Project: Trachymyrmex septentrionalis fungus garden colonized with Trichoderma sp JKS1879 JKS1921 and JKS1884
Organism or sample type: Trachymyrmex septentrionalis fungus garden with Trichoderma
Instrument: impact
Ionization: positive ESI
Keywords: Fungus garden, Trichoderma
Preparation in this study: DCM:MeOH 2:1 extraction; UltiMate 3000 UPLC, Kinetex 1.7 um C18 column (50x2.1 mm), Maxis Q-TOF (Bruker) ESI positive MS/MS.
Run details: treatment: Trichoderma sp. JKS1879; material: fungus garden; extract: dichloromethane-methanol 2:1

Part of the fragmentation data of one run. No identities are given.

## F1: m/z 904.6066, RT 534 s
m/e | Rel. Int.
169.126 | 5.69
187.135 | 6.84
212.165 | 7.39
268.227 | 10.98
269.186 | 15.20
270.218 | 23.93
286.238 | 18.70
299.171 | 6.27
340.258 | 13.68
368.253 | 59.33
369.257 | 14.11
438.333 | 8.78
453.306 | 100.00
454.309 | 27.03
456.341 | 5.72
469.277 | 7.38
472.360 | 5.77
510.329 | 13.65
540.313 | 6.44
567.349 | 28.88
568.369 | 12.71
622.467 | 6.49
666.419 | 45.02
667.421 | 16.87
751.471 | 59.91
752.473 | 24.63
753.475 | 6.38
808.494 | 6.22

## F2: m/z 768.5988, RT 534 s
m/e | Rel. Int.
144.106 | 5.91
236.150 | 46.95
237.154 | 5.37
412.270 | 4.39
456.368 | 16.10
457.371 | 5.83
474.378 | 100.00
475.382 | 31.25
476.384 | 4.80
494.348 | 11.00
496.361 | 7.43
512.357 | 20.00
513.360 | 6.75
528.391 | 7.21
638.502 | 5.29
639.506 | 8.50
668.508 | 5.34
680.512 | 23.84
681.516 | 9.52
732.578 | 11.02
733.582 | 7.37
734.594 | 78.56
735.598 | 35.74
736.599 | 11.63
750.589 | 82.86
751.592 | 43.04
752.596 | 11.50
768.597 | 7.74

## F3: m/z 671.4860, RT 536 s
m/e | Rel. Int.
109.105 | 3.36
207.102 | 10.49
263.125 | 12.88
337.272 | 6.80
543.365 | 100.00
544.366 | 31.30
545.368 | 6.02
583.392 | 4.08
671.485 | 4.34

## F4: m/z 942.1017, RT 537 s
m/e | Rel. Int.
127.118 | 4.50
212.164 | 4.58
270.219 | 6.24
277.218 | 5.35
283.203 | 8.56
354.271 | 5.75
355.197 | 8.33
368.253 | 23.90
382.265 | 10.64
440.246 | 7.23
453.308 | 31.62
454.312 | 5.31
467.321 | 32.23
468.329 | 9.14
567.349 | 6.10
581.366 | 9.23
666.422 | 9.72
680.435 | 11.11
697.420 | 4.92
751.479 | 18.53
752.477 | 6.19
765.491 | 24.41
766.491 | 13.64
767.476 | 5.48
827.515 | 4.97
904.632 | 5.70
936.597 | 4.79
942.100 | 100.00

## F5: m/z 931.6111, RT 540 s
m/e | Rel. Int.
169.123 | 18.30
187.137 | 22.22
198.186 | 16.64
212.166 | 17.31
226.180 | 32.98
269.186 | 28.05
270.219 | 20.87
283.202 | 30.96
286.238 | 20.57
340.257 | 26.46
368.254 | 72.22
369.255 | 20.06
382.271 | 76.22
453.306 | 100.00
454.306 | 27.49
467.323 | 76.61
468.326 | 47.49
536.612 | 16.08
567.347 | 19.07
568.381 | 21.66
581.368 | 24.13
666.423 | 19.95
680.434 | 24.08
751.470 | 33.33
752.471 | 17.68
765.491 | 41.50
766.481 | 24.55
929.744 | 15.97

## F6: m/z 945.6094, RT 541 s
m/e | Rel. Int.
127.116 | 13.53
169.124 | 14.34
187.138 | 10.69
199.111 | 11.83
269.187 | 24.39
270.146 | 30.25
340.257 | 25.22
355.195 | 45.65
356.200 | 16.78
368.253 | 86.96
440.251 | 45.34
441.253 | 15.48
453.309 | 100.00
454.304 | 23.30
455.313 | 11.00
467.326 | 9.87
567.346 | 31.25
568.352 | 16.00
653.362 | 14.43
666.421 | 37.43
697.441 | 12.95
738.420 | 17.96
739.427 | 11.13
751.471 | 49.05
752.474 | 20.61
753.484 | 10.17
857.578 | 15.34
943.718 | 16.74

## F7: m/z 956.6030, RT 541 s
m/e | Rel. Int.
127.115 | 14.98
169.126 | 24.16
270.146 | 44.36
282.182 | 14.58
355.197 | 100.00
356.198 | 25.46
368.254 | 23.11
399.256 | 20.74
440.251 | 89.40
441.251 | 25.98
453.307 | 32.25
467.323 | 15.05
484.307 | 15.42
569.363 | 10.39
653.364 | 35.28
654.355 | 12.02
697.419 | 18.76
698.420 | 11.41
738.413 | 44.24
739.418 | 18.44
751.471 | 17.13
752.478 | 10.57
767.461 | 10.35
769.486 | 21.90
770.481 | 21.90
782.486 | 11.22
954.682 | 10.89
956.607 | 12.65

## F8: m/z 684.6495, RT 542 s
m/e | Rel. Int.
252.270 | 11.16
264.269 | 46.73
265.251 | 16.37
266.263 | 3.87
270.277 | 3.89
282.278 | 100.00
283.280 | 18.08
300.289 | 46.00
301.293 | 6.95
302.293 | 3.81
318.297 | 7.01
384.382 | 9.66
551.397 | 4.27
648.624 | 10.96
649.635 | 5.15
666.641 | 35.18
667.642 | 17.79
668.643 | 4.86
684.648 | 5.89

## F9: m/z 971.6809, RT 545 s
m/e | Rel. Int.
270.146 | 54.64
299.170 | 21.06
335.218 | 20.18
355.199 | 100.00
356.199 | 28.08
368.254 | 33.81
389.228 | 20.42
440.251 | 42.94
445.253 | 23.68
453.310 | 24.02
517.344 | 22.02
557.352 | 21.11
605.368 | 23.54
629.363 | 37.92
653.362 | 27.73
669.402 | 38.89
685.459 | 24.56
699.469 | 23.54
701.456 | 23.78
755.477 | 23.39
757.490 | 22.12
763.465 | 21.40
781.485 | 28.22
782.494 | 28.96
795.498 | 18.81
883.596 | 69.87
884.592 | 36.45
971.686 | 56.98

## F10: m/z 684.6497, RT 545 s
m/e | Rel. Int.
135.125 | 3.57
252.268 | 15.36
264.268 | 47.66
265.254 | 22.88
266.254 | 3.45
270.276 | 7.64
282.278 | 100.00
283.284 | 26.81
300.289 | 54.88
301.290 | 10.31
318.298 | 8.32
384.383 | 7.28
648.630 | 16.86
649.631 | 6.58
666.636 | 43.99
667.646 | 16.52
668.641 | 4.48
684.649 | 5.13

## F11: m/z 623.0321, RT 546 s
m/e | Rel. Int.
125.995 | 3.55
267.937 | 3.69
289.944 | 8.06
291.937 | 4.58
311.946 | 3.68
329.960 | 6.23
331.952 | 12.19
351.959 | 12.54
353.954 | 4.04
371.968 | 3.92
373.966 | 4.61
393.971 | 26.26
413.976 | 12.60
415.972 | 11.77
455.985 | 19.95
457.986 | 7.19
475.995 | 22.88
477.987 | 37.84
540.004 | 100.00
541.008 | 13.96
558.014 | 31.90
559.017 | 4.89
620.643 | 4.30
620.705 | 55.51
623.033 | 93.68

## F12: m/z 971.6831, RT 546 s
m/e | Rel. Int.
109.107 | 14.21
127.117 | 13.56
169.125 | 12.03
197.131 | 10.74
199.108 | 19.40
270.143 | 46.48
271.154 | 12.84
282.179 | 22.57
355.198 | 100.00
356.202 | 10.50
368.252 | 19.08
405.223 | 12.63
440.248 | 62.01
441.254 | 14.16
484.313 | 11.35
565.335 | 10.71
629.361 | 13.16
641.368 | 10.50
653.364 | 22.09
654.372 | 16.42
741.458 | 19.40
755.476 | 11.99
823.528 | 14.25
843.559 | 16.05
844.556 | 10.54
883.586 | 24.74
884.609 | 13.35
971.685 | 18.59

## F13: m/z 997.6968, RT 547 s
m/e | Rel. Int.
269.184 | 36.99
270.217 | 23.67
317.211 | 24.02
335.220 | 48.44
368.254 | 82.23
453.305 | 94.82
454.311 | 35.40
567.347 | 36.74
597.376 | 31.05
666.421 | 52.98
669.394 | 36.99
709.423 | 24.34
725.499 | 29.88
739.485 | 28.88
751.472 | 41.46
757.487 | 37.67
769.488 | 25.85
779.510 | 29.98
797.525 | 24.58
803.503 | 29.66
821.516 | 77.59
822.524 | 50.34
891.596 | 49.19
892.607 | 25.05
909.608 | 100.00
910.607 | 56.35
911.617 | 24.94
997.703 | 36.74

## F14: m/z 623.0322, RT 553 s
m/e | Rel. Int.
125.996 | 4.53
287.947 | 4.82
289.940 | 7.23
300.323 | 4.94
311.945 | 4.07
331.953 | 9.21
351.959 | 8.32
352.943 | 4.34
353.957 | 3.88
373.961 | 4.31
393.969 | 21.70
413.978 | 10.58
415.969 | 13.10
455.988 | 16.37
457.977 | 8.25
475.993 | 20.13
477.989 | 32.56
494.009 | 3.52
540.006 | 100.00
541.009 | 6.86
558.014 | 27.91
559.021 | 3.81
620.704 | 70.77
623.031 | 91.58

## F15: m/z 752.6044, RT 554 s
m/e | Rel. Int.
236.151 | 12.59
276.267 | 6.43
456.369 | 5.43
474.378 | 40.99
475.382 | 12.57
478.350 | 5.19
496.364 | 17.22
497.372 | 3.51
734.593 | 100.00
735.597 | 48.54
736.599 | 11.18

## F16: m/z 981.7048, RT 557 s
m/e | Rel. Int.
199.109 | 17.03
270.146 | 48.80
299.169 | 20.80
335.221 | 20.00
355.195 | 100.00
356.202 | 25.88
399.257 | 22.50
440.248 | 83.79
484.305 | 21.01
541.350 | 19.63
617.372 | 18.46
653.364 | 24.94
670.468 | 17.98
701.467 | 41.97
723.485 | 24.78
724.488 | 21.59
741.495 | 86.23
742.497 | 43.29
765.486 | 49.76
766.498 | 20.31
782.519 | 17.82
835.580 | 31.71
853.579 | 67.04
854.587 | 34.86
891.590 | 18.04
893.613 | 39.09
894.618 | 30.18
981.709 | 56.84

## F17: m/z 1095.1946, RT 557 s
m/e | Rel. Int.
355.199 | 28.32
368.253 | 10.03
440.250 | 53.22
441.250 | 11.58
453.312 | 15.17
653.360 | 39.48
654.365 | 19.62
655.371 | 6.55
666.406 | 7.07
738.413 | 89.65
739.414 | 35.52
740.427 | 7.62
751.466 | 9.20
752.478 | 7.00
851.504 | 40.23
852.507 | 22.73
853.511 | 7.42
938.530 | 15.52
939.549 | 7.14
1030.724 | 9.66
1031.734 | 9.03
1032.717 | 8.80
1033.613 | 13.62
1034.604 | 6.83
1052.711 | 70.56
1053.706 | 100.00
1054.708 | 42.65
1055.704 | 12.07

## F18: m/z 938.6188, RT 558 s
m/e | Rel. Int.
109.106 | 5.14
127.117 | 9.31
169.124 | 7.81
184.172 | 5.95
187.134 | 14.26
212.166 | 23.61
242.151 | 10.30
269.185 | 26.17
277.217 | 5.11
340.257 | 17.05
368.252 | 74.51
369.260 | 18.31
370.261 | 4.96
453.306 | 100.00
454.310 | 31.57
455.310 | 6.11
510.325 | 11.43
521.835 | 12.62
522.335 | 8.59
540.313 | 5.42
567.347 | 23.82
568.354 | 5.57
666.414 | 25.02
667.425 | 9.19
669.423 | 7.63
751.474 | 40.26
752.476 | 15.49
776.493 | 9.30

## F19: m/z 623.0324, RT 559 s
m/e | Rel. Int.
168.004 | 5.25
245.937 | 7.52
265.941 | 4.83
269.937 | 5.78
289.940 | 7.28
290.931 | 4.42
300.325 | 9.27
331.953 | 15.92
333.951 | 4.74
351.958 | 9.31
352.944 | 4.20
353.958 | 7.64
393.969 | 23.84
395.964 | 5.55
413.977 | 17.15
415.971 | 17.24
455.987 | 20.47
457.986 | 10.22
475.998 | 17.86
477.987 | 40.56
478.989 | 7.63
540.006 | 95.02
541.010 | 14.75
558.016 | 36.36
559.020 | 6.15
620.631 | 4.53
620.707 | 81.03
623.034 | 100.00

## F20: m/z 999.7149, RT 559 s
m/e | Rel. Int.
169.125 | 17.16
212.164 | 25.46
268.228 | 14.14
269.186 | 35.47
270.217 | 44.60
286.238 | 24.21
299.173 | 15.01
335.219 | 21.33
340.259 | 22.19
341.259 | 12.94
368.254 | 100.00
369.257 | 19.49
453.307 | 83.89
454.310 | 29.03
467.319 | 15.04
505.275 | 16.49
567.350 | 29.00
568.377 | 18.62
666.419 | 25.46
667.422 | 15.97
739.476 | 17.96
751.471 | 22.62
823.541 | 24.00
824.542 | 16.65
893.607 | 23.91
911.627 | 52.59
912.628 | 34.18
999.712 | 26.07

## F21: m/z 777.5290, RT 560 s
m/e | Rel. Int.
175.112 | 6.26
177.126 | 5.94
184.076 | 17.03
185.062 | 4.25
221.117 | 5.44
236.150 | 8.36
261.108 | 5.75
283.215 | 5.21
333.203 | 13.06
335.220 | 5.25
369.252 | 4.47
431.288 | 11.55
433.306 | 100.00
434.310 | 19.04
435.314 | 8.81
449.305 | 5.11
483.364 | 4.34
492.319 | 5.21
505.327 | 5.48
561.400 | 6.35
615.456 | 4.34
617.423 | 16.35
618.416 | 10.32
631.434 | 9.09
743.516 | 9.68
760.602 | 10.23
761.601 | 6.03
777.526 | 30.13

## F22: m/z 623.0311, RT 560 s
m/e | Rel. Int.
247.931 | 4.76
287.947 | 4.56
289.938 | 4.98
300.328 | 5.74
311.946 | 3.80
329.955 | 4.67
331.951 | 10.80
351.960 | 10.59
354.935 | 3.97
373.964 | 3.84
393.969 | 21.73
413.978 | 13.67
415.970 | 12.82
455.986 | 22.84
457.989 | 5.03
475.992 | 16.50
476.992 | 4.40
477.990 | 39.26
494.003 | 3.54
540.005 | 100.00
541.007 | 9.69
558.014 | 37.61
559.021 | 3.63
620.706 | 60.39
623.032 | 89.77

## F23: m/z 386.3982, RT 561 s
m/e | Rel. Int.
282.315 | 74.66
283.315 | 9.59
284.330 | 98.54
285.335 | 16.87
300.325 | 100.00
301.328 | 14.73
302.332 | 3.05
368.386 | 14.56
369.387 | 5.19

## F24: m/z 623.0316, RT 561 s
m/e | Rel. Int.
287.946 | 4.01
289.946 | 9.44
291.933 | 4.02
300.329 | 7.00
311.945 | 5.26
329.961 | 3.66
331.955 | 10.31
333.947 | 4.76
351.958 | 13.36
353.958 | 8.27
373.964 | 4.26
393.970 | 21.58
395.971 | 5.55
413.974 | 19.25
415.977 | 9.38
455.986 | 20.57
456.994 | 3.76
457.978 | 4.93
475.994 | 26.46
476.995 | 4.22
477.989 | 38.90
478.983 | 4.20
540.005 | 100.00
541.010 | 11.43
558.016 | 32.58
559.022 | 5.03
620.707 | 68.16
623.031 | 82.85

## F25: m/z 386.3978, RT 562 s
m/e | Rel. Int.
282.316 | 78.76
283.317 | 15.01
284.332 | 100.00
285.333 | 25.44
286.342 | 3.54
296.328 | 3.10
300.325 | 100.00
301.329 | 16.82
302.330 | 3.51
338.376 | 5.79
368.386 | 23.12
369.384 | 6.40

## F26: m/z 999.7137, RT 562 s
m/e | Rel. Int.
212.168 | 17.46
269.186 | 38.13
270.218 | 33.23
286.236 | 22.84
340.255 | 20.06
368.253 | 91.89
369.258 | 24.60
445.257 | 16.97
453.305 | 100.00
454.309 | 29.32
567.351 | 38.55
568.371 | 16.70
629.368 | 30.54
666.417 | 29.10
669.396 | 31.25
685.461 | 22.27
699.446 | 16.78
717.458 | 20.32
739.473 | 17.83
751.477 | 21.92
757.487 | 33.11
781.485 | 16.56
853.587 | 17.19
869.579 | 19.84
871.599 | 25.49
911.621 | 36.96
912.635 | 24.27
999.711 | 34.33

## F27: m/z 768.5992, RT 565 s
m/e | Rel. Int.
144.104 | 7.19
162.115 | 4.60
236.150 | 49.44
237.157 | 4.21
313.272 | 6.16
402.246 | 10.77
456.366 | 19.52
457.366 | 5.00
474.378 | 100.00
475.379 | 31.37
476.388 | 4.99
494.349 | 10.47
496.365 | 8.93
512.357 | 24.21
513.360 | 10.08
528.391 | 4.47
628.481 | 6.78
640.478 | 70.26
641.480 | 25.05
642.484 | 4.93
732.582 | 6.96
734.593 | 61.62
735.599 | 32.54
736.598 | 10.40
750.587 | 73.05
751.591 | 42.87
752.597 | 10.29
768.595 | 15.81

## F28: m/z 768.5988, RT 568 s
m/e | Rel. Int.
144.104 | 5.86
162.113 | 5.35
236.150 | 47.17
237.155 | 7.66
313.271 | 7.92
337.273 | 4.94
402.247 | 11.22
456.368 | 23.52
474.378 | 100.00
475.380 | 27.76
476.383 | 7.58
494.345 | 10.45
496.361 | 7.39
512.358 | 23.78
513.361 | 9.17
528.393 | 4.99
628.479 | 7.81
640.480 | 72.07
641.483 | 34.25
642.479 | 7.16
732.580 | 7.21
734.592 | 68.85
735.594 | 30.44
736.601 | 8.89
750.589 | 73.05
751.590 | 30.79
752.587 | 9.96
768.597 | 13.21

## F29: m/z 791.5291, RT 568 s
m/e | Rel. Int.
95.091 | 4.02
101.073 | 3.52
131.051 | 4.10
142.127 | 4.02
184.075 | 52.98
185.077 | 7.39
199.025 | 6.27
282.134 | 3.64
313.281 | 4.33
335.215 | 4.60
337.274 | 3.64
468.291 | 3.33
511.280 | 13.96
512.282 | 5.38
512.360 | 4.25
535.283 | 26.76
536.289 | 7.93
575.396 | 8.47
576.408 | 3.37
615.487 | 5.26
616.498 | 4.37
648.513 | 3.37
662.462 | 11.49
663.462 | 5.96
703.536 | 4.37
760.590 | 7.12
777.597 | 3.56
791.529 | 100.00

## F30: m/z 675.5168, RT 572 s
m/e | Rel. Int.
139.040 | 11.36
153.058 | 6.41
165.096 | 5.65
198.051 | 14.38
209.120 | 6.92
211.060 | 10.99
223.130 | 16.49
247.130 | 10.63
303.158 | 10.96
307.263 | 6.18
317.209 | 8.23
335.220 | 19.01
341.304 | 8.06
363.290 | 8.55
391.247 | 7.97
422.301 | 5.74
435.308 | 15.84
491.362 | 11.22
535.399 | 9.75
545.415 | 6.03
546.424 | 13.39
547.429 | 5.92
559.432 | 6.09
587.428 | 100.00
588.432 | 28.54
657.503 | 16.03
658.509 | 7.35
675.515 | 19.97

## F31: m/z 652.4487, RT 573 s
m/e | Rel. Int.
135.122 | 3.99
327.099 | 3.73
383.142 | 9.77
384.144 | 4.84
439.199 | 32.89
440.204 | 16.80
441.200 | 4.14
495.264 | 100.00
496.268 | 30.98
497.270 | 8.79
519.373 | 4.52
551.326 | 56.40
552.333 | 20.94
553.332 | 3.32
607.393 | 23.94
608.396 | 12.49
609.386 | 4.17
634.679 | 3.07
648.734 | 7.37
649.738 | 18.63
650.686 | 4.93
650.736 | 6.17

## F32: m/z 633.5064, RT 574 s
m/e | Rel. Int.
95.094 | 4.68
123.120 | 2.87
131.092 | 3.16
141.090 | 2.44
151.148 | 3.08
162.096 | 2.36
165.167 | 2.61
179.141 | 3.33
261.227 | 2.53
277.219 | 4.43
299.167 | 2.87
315.297 | 2.95
319.228 | 4.68
321.239 | 20.70
322.237 | 2.91
323.334 | 2.57
326.377 | 5.73
337.273 | 2.36
352.399 | 2.95
356.387 | 3.92
377.264 | 14.55
466.425 | 3.08
616.632 | 2.70
630.379 | 11.09
631.374 | 5.86
631.480 | 5.18
631.544 | 3.29
633.507 | 100.00

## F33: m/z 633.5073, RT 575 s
m/e | Rel. Int.
109.109 | 5.86
170.093 | 6.85
191.141 | 6.85
193.178 | 5.77
197.087 | 5.59
207.109 | 6.58
213.111 | 6.04
277.213 | 6.40
281.161 | 5.77
295.306 | 6.22
312.363 | 6.13
313.276 | 26.42
319.188 | 5.50
319.231 | 14.70
321.238 | 10.10
322.242 | 11.54
324.357 | 8.56
326.375 | 5.68
327.376 | 8.84
329.364 | 6.13
356.396 | 8.84
375.251 | 25.51
377.264 | 18.13
390.298 | 6.13
392.341 | 6.31
630.554 | 7.67
631.492 | 78.08
633.506 | 100.00

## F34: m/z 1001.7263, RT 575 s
m/e | Rel. Int.
169.125 | 28.78
181.048 | 23.61
187.134 | 19.78
253.072 | 15.83
265.142 | 17.81
277.138 | 15.83
365.228 | 18.02
377.159 | 16.36
382.266 | 17.81
445.262 | 16.25
453.305 | 16.87
467.327 | 27.03
487.276 | 20.50
557.343 | 27.44
587.349 | 15.73
617.362 | 30.13
629.365 | 52.05
630.378 | 18.84
673.469 | 17.70
687.474 | 16.66
783.507 | 28.88
784.492 | 16.98
853.577 | 25.15
895.623 | 17.40
913.634 | 100.00
914.651 | 44.21
915.649 | 19.25
1001.732 | 52.39

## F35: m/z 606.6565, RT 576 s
m/e | Rel. Int.
95.090 | 1.84
96.099 | 1.84
145.036 | 1.90
149.130 | 2.24
251.243 | 2.47
267.271 | 9.41
268.273 | 3.80
270.320 | 2.47
282.284 | 1.93
282.325 | 3.15
284.282 | 2.27
284.328 | 6.54
296.299 | 2.44
296.332 | 9.69
309.239 | 1.90
323.325 | 7.48
326.381 | 2.01
328.354 | 4.36
338.380 | 2.01
341.371 | 2.32
352.391 | 3.60
370.357 | 4.11
551.340 | 2.07
590.634 | 2.10
590.679 | 4.45
603.429 | 2.55
604.675 | 6.26
606.654 | 100.00

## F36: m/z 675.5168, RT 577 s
m/e | Rel. Int.
95.091 | 11.36
121.074 | 7.18
121.103 | 7.18
171.124 | 11.27
187.149 | 8.91
189.111 | 9.09
195.132 | 12.37
207.097 | 9.82
207.138 | 8.36
253.097 | 7.82
259.197 | 8.18
261.220 | 12.00
263.127 | 23.36
277.204 | 7.82
341.301 | 21.81
351.256 | 7.82
356.388 | 25.27
377.331 | 11.00
383.234 | 12.09
393.308 | 7.91
435.295 | 7.54
547.335 | 7.36
547.400 | 100.00
548.402 | 38.65
549.395 | 8.00
657.486 | 9.55
673.466 | 8.36
673.512 | 9.36

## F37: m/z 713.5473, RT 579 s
m/e | Rel. Int.
236.150 | 5.88
237.150 | 3.32
433.306 | 100.00
434.311 | 38.87
435.312 | 6.04
472.362 | 3.39
474.377 | 14.77
475.378 | 3.21
710.581 | 12.79
711.597 | 10.29
713.551 | 34.77

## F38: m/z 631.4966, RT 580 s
m/e | Rel. Int.
362.188 | 6.23
418.248 | 21.75
419.256 | 5.65
474.312 | 100.00
475.316 | 33.23
476.315 | 7.40
530.374 | 69.92
531.379 | 23.50
532.383 | 4.95
586.438 | 38.06
587.438 | 17.83
588.444 | 4.77
631.489 | 3.10

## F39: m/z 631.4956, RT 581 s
m/e | Rel. Int.
362.188 | 3.62
418.248 | 19.29
419.253 | 5.79
474.311 | 100.00
475.316 | 24.95
476.319 | 3.78
530.374 | 58.98
531.378 | 24.26
532.387 | 5.70
586.433 | 29.59
587.436 | 14.25

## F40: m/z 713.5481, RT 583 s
m/e | Rel. Int.
236.154 | 10.00
433.307 | 100.00
434.308 | 21.17
435.304 | 5.12
454.349 | 3.96
472.369 | 3.93
474.379 | 10.97
475.376 | 8.23
710.589 | 17.20
711.597 | 14.34
713.551 | 28.64

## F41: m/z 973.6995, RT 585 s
m/e | Rel. Int.
317.210 | 19.02
335.220 | 22.60
377.263 | 23.06
491.339 | 17.31
629.473 | 29.42
645.468 | 31.67
661.466 | 30.66
673.459 | 19.25
683.483 | 25.54
701.495 | 67.87
702.500 | 28.10
715.509 | 45.73
725.493 | 29.81
726.503 | 26.71
742.508 | 18.40
795.581 | 19.02
813.586 | 33.54
814.586 | 20.89
827.571 | 17.70
827.614 | 21.12
828.607 | 26.39
845.573 | 18.16
851.604 | 22.13
868.602 | 18.09
885.607 | 100.00
886.622 | 75.63
887.617 | 29.88
973.694 | 75.15

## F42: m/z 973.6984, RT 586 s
m/e | Rel. Int.
333.204 | 14.65
335.215 | 15.83
447.344 | 13.45
461.365 | 14.82
501.356 | 20.18
627.455 | 13.10
645.465 | 23.22
661.463 | 26.86
673.472 | 12.74
674.471 | 12.62
675.490 | 13.39
701.501 | 25.90
713.510 | 12.62
715.508 | 20.90
723.512 | 15.06
725.498 | 24.82
726.491 | 16.19
739.510 | 20.65
795.583 | 20.95
796.569 | 12.68
813.591 | 33.33
814.586 | 31.01
827.595 | 17.20
885.608 | 100.00
886.606 | 49.29
887.622 | 13.64
939.692 | 17.32
973.697 | 36.55

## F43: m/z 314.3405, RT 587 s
m/e | Rel. Int.
100.118 | 13.64
114.136 | 5.12
142.162 | 6.36
184.210 | 7.11
198.225 | 9.59
212.238 | 4.53
226.253 | 22.68
227.259 | 5.82
228.264 | 3.07
240.271 | 7.87
246.258 | 3.50
254.289 | 8.29
268.289 | 10.99
282.268 | 5.28
282.315 | 100.00
283.321 | 24.68
284.323 | 4.04
312.356 | 3.67
314.343 | 16.38

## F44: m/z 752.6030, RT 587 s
m/e | Rel. Int.
144.108 | 5.41
236.149 | 15.81
456.365 | 9.23
474.374 | 37.50
475.382 | 14.59
476.387 | 4.54
478.352 | 6.81
496.364 | 15.75
497.365 | 4.45
734.591 | 100.00
735.594 | 48.27
736.598 | 14.03
752.612 | 3.83

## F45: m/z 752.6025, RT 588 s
m/e | Rel. Int.
144.106 | 3.01
236.147 | 16.11
377.323 | 3.93
456.370 | 9.70
457.372 | 4.41
474.378 | 67.58
475.383 | 15.10
478.354 | 7.32
479.362 | 5.14
496.362 | 21.15
497.363 | 5.65
512.362 | 3.61
734.592 | 100.00
735.596 | 51.07
736.592 | 9.67
750.585 | 6.52
752.597 | 3.11

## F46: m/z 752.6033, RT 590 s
m/e | Rel. Int.
236.150 | 15.03
456.366 | 4.52
474.377 | 35.08
475.382 | 10.67
478.350 | 4.22
496.361 | 17.72
497.362 | 4.71
734.594 | 100.00
735.597 | 37.30
736.594 | 10.68
750.580 | 8.11
752.600 | 3.27

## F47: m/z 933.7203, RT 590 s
m/e | Rel. Int.
247.136 | 14.97
317.208 | 14.23
335.219 | 33.74
485.353 | 10.93
565.386 | 12.78
569.372 | 12.13
599.510 | 11.98
621.487 | 17.71
653.474 | 22.17
654.473 | 16.35
680.503 | 35.52
681.508 | 13.18
693.498 | 13.67
763.574 | 12.13
764.597 | 23.62
765.590 | 12.38
804.621 | 24.35
805.635 | 11.49
844.607 | 11.08
845.628 | 100.00
846.628 | 63.92
847.649 | 12.87
915.700 | 35.28
916.716 | 32.13
917.719 | 11.41
931.219 | 10.93
931.692 | 21.52
933.721 | 70.80

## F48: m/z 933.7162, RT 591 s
m/e | Rel. Int.
247.130 | 12.24
317.209 | 15.82
335.220 | 51.37
337.271 | 12.41
471.338 | 11.66
485.348 | 12.07
513.360 | 13.32
621.496 | 17.07
635.465 | 16.32
636.466 | 14.90
653.475 | 33.30
654.489 | 11.57
680.500 | 24.89
736.565 | 14.65
764.594 | 23.14
793.581 | 19.31
793.613 | 14.73
803.604 | 13.99
804.622 | 29.15
817.624 | 17.91
845.626 | 100.00
846.635 | 62.79
847.646 | 15.73
915.709 | 48.63
916.723 | 30.88
931.217 | 15.15
931.690 | 14.90
933.720 | 64.01

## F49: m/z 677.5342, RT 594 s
m/e | Rel. Int.
109.107 | 3.47
151.040 | 3.92
207.102 | 10.08
215.120 | 3.75
263.126 | 19.32
264.130 | 10.70
269.219 | 4.03
282.310 | 3.59
322.138 | 4.20
335.150 | 9.19
338.377 | 6.61
341.309 | 4.65
342.312 | 5.71
356.382 | 16.75
370.252 | 3.81
376.250 | 4.20
397.236 | 3.92
433.262 | 3.81
507.363 | 6.50
511.267 | 4.03
546.419 | 5.21
547.333 | 5.32
547.397 | 100.00
548.401 | 31.03
549.405 | 9.80
659.517 | 8.29
675.520 | 5.44
677.541 | 4.99

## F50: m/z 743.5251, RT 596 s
m/e | Rel. Int.
145.108 | 14.31
159.117 | 11.19
247.131 | 31.13
251.181 | 17.76
252.189 | 13.09
317.207 | 28.00
335.217 | 64.55
377.319 | 38.50
378.328 | 12.82
431.289 | 100.00
432.295 | 22.17
433.303 | 29.49
434.304 | 14.44
490.302 | 38.57
491.308 | 23.73
492.317 | 17.15
503.314 | 37.23
522.298 | 14.37
603.400 | 15.93
614.437 | 21.22
615.434 | 11.25
624.441 | 11.32
625.410 | 11.05
655.429 | 98.10
656.437 | 40.94
657.438 | 16.27
726.526 | 16.54
743.517 | 32.96

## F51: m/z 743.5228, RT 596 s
m/e | Rel. Int.
169.063 | 14.22
195.098 | 21.37
247.129 | 43.75
251.180 | 15.11
293.224 | 23.25
317.214 | 28.88
335.218 | 65.19
376.311 | 23.79
377.321 | 78.37
378.323 | 24.68
431.291 | 100.00
432.292 | 37.30
433.302 | 38.55
490.307 | 61.28
491.313 | 20.21
503.316 | 73.54
504.313 | 26.56
522.295 | 12.96
531.337 | 12.43
547.393 | 16.19
603.392 | 14.67
614.435 | 29.88
615.439 | 15.21
616.438 | 16.10
655.431 | 85.89
656.439 | 59.57
725.518 | 30.32
743.515 | 27.27
